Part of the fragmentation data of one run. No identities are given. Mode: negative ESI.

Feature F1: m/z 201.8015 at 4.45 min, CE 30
    164.8354;999
    166.8326;337
    201.8017;732

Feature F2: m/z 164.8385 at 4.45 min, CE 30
    164.8358;999
    164.8685;8

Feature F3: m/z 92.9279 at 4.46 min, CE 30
    65.0145;43
    92.9278;999

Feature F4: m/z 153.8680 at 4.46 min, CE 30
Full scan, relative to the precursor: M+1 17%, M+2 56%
    67.9033;22
    91.6580;22
    96.6611;22
    121.7082;21
    136.4722;21
    138.5275;21
    153.8678;999

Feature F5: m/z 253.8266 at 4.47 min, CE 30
    136.1765;22
    217.8497;999
    253.8270;24

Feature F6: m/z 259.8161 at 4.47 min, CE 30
    221.8422;999
    223.8393;619
    259.8163;68

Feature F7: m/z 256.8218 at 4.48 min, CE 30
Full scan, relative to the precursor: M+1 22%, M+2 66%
    216.9888;36
    219.8461;27
    220.8449;999
    220.8699;31
    221.8419;44
    236.9964;32
    256.8217;36

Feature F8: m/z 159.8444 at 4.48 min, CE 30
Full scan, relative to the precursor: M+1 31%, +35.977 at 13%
    51.2310;22
    135.5146;23
    159.8445;999

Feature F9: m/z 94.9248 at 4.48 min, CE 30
    57.9877;50
    76.9697;77
    90.9172;48
    94.9250;999

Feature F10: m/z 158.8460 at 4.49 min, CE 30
    67.0842;7
    68.9958;11
    92.9954;23
    113.0420;7
    119.8633;6
    158.8460;999

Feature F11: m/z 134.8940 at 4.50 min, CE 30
    69.9520;34
    108.0979;35
    134.8938;999

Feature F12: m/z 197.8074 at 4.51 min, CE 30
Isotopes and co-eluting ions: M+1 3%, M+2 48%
    160.8416;353
    162.8385;999
    197.8076;772

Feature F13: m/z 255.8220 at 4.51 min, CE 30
    219.8450;999
    255.8221;34

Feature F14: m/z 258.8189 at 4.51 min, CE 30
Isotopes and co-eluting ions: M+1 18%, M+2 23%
    94.9249;35
    109.8422;24
    127.9709;27
    138.0733;21
    174.9986;30
    220.8450;451
    222.8422;999
    258.8201;37

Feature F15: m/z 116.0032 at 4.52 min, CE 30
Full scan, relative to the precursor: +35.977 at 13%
    50.1386;999
    50.7842;839
    58.3838;930
    60.7520;915
    77.8194;900
    112.6985;974

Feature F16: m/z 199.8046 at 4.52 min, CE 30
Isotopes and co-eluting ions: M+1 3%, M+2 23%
    162.8385;854
    164.8355;821
    199.8046;999

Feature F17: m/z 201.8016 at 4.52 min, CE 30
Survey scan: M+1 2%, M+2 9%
    164.8356;999
    166.8326;317
    201.8018;764

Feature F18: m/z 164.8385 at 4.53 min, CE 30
    164.8359;999
    164.8673;6

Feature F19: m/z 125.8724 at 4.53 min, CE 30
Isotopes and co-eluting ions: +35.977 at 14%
    60.0905;80
    77.0187;86
    125.8725;999

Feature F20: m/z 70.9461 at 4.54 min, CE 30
    50.0238;788
    50.4537;756
    51.0959;824
    51.6024;769
    51.9268;945
    52.3023;887
    54.7402;815
    57.8782;779
    58.3804;805
    60.7821;803
    60.9412;870
    61.3284;889
    63.2997;837
    63.6902;971
    66.1205;999
    67.3978;805
    68.6552;796

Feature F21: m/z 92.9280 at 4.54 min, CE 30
    65.0146;44
    92.9280;999

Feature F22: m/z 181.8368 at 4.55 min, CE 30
    80.9652;105
    128.8376;37
    144.8709;536
    146.8679;869
    181.8372;999

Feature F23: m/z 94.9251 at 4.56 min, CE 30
    88.8528;81
    94.9251;999

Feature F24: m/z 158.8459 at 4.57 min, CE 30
    64.1059;20
    69.4630;19
    74.3906;22
    94.2782;19
    130.9829;23
    142.6796;21
    143.0045;24
    158.8459;999

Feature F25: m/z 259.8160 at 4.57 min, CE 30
    221.8421;999
    221.8675;33
    223.8391;734
    259.8158;70

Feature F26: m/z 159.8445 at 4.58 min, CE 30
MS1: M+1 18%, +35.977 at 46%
    54.3328;95
    63.9119;91
    75.6346;88
    147.4352;95
    149.0901;83
    159.8443;999

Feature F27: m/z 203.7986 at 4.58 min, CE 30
    59.7280;79
    73.2944;96
    90.5920;83
    120.0301;83
    166.8325;999
    175.6214;88
    193.6704;92
    203.7984;730

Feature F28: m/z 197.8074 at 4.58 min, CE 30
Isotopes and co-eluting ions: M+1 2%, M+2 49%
    160.8413;361
    162.8384;999
    197.8075;738

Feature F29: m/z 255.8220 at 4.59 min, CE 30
    219.8453;999
    255.8220;32

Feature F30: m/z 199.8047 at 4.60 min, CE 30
    162.8384;878
    164.8354;808
    199.8046;999

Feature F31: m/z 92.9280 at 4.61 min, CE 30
    65.0144;517
    92.9282;999

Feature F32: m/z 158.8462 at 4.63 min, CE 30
    68.9959;42
    92.9957;79
    102.9884;45
    130.9826;56
    158.8461;999

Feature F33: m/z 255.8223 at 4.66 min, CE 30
    188.0559;41
    214.0870;21
    219.8451;999
    255.8234;40

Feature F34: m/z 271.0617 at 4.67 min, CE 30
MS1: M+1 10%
    78.9568;28
    95.0170;32
    128.9956;30
    139.0186;999
    250.9949;29
    271.0619;603

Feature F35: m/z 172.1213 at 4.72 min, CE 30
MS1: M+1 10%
    66.8906;20
    71.0134;31
    73.0153;381
    115.0028;33
    154.0883;999
    155.0912;30
    172.1211;709

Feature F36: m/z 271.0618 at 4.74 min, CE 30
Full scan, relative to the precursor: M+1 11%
    95.0164;37
    116.0493;26
    139.0185;999
    203.0820;132
    204.9886;20
    225.0643;28
    230.9877;32
    250.9923;25
    271.0615;523

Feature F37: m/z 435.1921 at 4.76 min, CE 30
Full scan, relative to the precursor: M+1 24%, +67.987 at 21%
    73.0153;54
    116.0496;225
    132.0774;61
    145.0838;71
    162.1116;114
    172.1204;86
    206.1009;999
    228.0832;584
    291.9622;60
    327.2320;49
    367.2298;70
    374.7197;55
    435.1931;372

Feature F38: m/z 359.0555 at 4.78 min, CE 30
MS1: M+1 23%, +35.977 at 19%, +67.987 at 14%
    92.0968;120
    99.9259;211
    172.1216;114
    199.1804;149
    202.1919;115
    254.9850;316
    269.0601;461
    290.9871;162
    331.0621;999

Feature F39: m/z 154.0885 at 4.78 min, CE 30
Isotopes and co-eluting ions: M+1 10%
    82.8876;332
    92.2258;285
    136.8360;280
    154.0884;999

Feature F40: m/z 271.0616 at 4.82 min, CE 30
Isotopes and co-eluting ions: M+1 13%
    72.0092;29
    76.0103;31
    83.9341;27
    95.0163;45
    116.0500;57
    139.0184;999
    154.1427;24
    159.0928;28
    203.0817;276
    204.9899;25
    225.0649;83
    250.9930;35
    271.0616;577

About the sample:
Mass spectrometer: Thermo Q Exactive HF hybrid Orbitrap
Sample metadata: run type: pooled QC; chromatography: HILIC; XBridge BEH Amide (100 x 2.1mm,2.5um); material: HEK cells
Project: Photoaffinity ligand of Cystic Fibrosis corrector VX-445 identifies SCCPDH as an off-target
